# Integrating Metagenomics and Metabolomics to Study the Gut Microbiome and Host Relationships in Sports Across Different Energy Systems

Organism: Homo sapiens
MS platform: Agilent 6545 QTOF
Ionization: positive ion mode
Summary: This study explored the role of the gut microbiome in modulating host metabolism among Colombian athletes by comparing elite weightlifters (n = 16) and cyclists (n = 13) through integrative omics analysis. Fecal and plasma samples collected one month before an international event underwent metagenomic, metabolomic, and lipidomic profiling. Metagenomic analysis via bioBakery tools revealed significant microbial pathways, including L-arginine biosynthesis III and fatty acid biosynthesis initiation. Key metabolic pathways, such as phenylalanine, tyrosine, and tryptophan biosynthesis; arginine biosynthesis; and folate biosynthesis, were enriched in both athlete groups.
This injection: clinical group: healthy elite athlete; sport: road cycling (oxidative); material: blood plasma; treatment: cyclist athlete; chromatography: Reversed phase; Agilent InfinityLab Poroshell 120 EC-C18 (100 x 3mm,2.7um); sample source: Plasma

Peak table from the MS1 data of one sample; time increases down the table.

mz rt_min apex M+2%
184.088 15.99 4.2e3 -
557.456 15.99 2.6e3 -
97.101 15.99 2.6e3 -
838.503 15.99 1.3e3 -
474.314 16.01 7.9e3 -
563.430 16.01 7.4e3 -
716.522 16.01 2.0e3 -
612.557 16.02 4.8e3 -
777.584 16.02 1.7e3 -
793.558 16.04 4.2e3 -
826.625 16.04 1.9e3 -
962.425 16.04 1.4e3 -
700.523 16.06 5.6e3 -
62.929 16.06 2.6e3 -
898.608 16.06 1.5e3 -
859.535 16.06 1.4e3 -
125.000 16.07 5.8e3 -
614.600 16.07 3.4e3 -
433.368 16.07 2.6e3 -
930.490 16.07 2.0e3 -
751.544 16.07 2.0e3 -
284.296 16.09 5.5e3 -
491.370 16.09 2.6e3 -
283.263 16.09 2.3e3 -
638.572 16.09 2.0e3 -
791.593 16.09 1.7e3 -
111.117 16.09 1.6e3 -
739.582 16.09 1.5e3 -
577.484 16.11 5.2e3 -
821.587 16.11 2.6e3 -
801.620 16.11 1.7e3 -
597.511 16.11 1.6e3 -
833.647 16.12 7.4e3 -
816.590 16.12 7.4e3 -
854.573 16.12 6.3e3 -
858.601 16.12 6.2e3 -
656.495 16.12 4.6e3 -
447.347 16.12 4.5e3 -
341.180 16.12 4.1e3 -
814.569 16.12 4.0e3 -
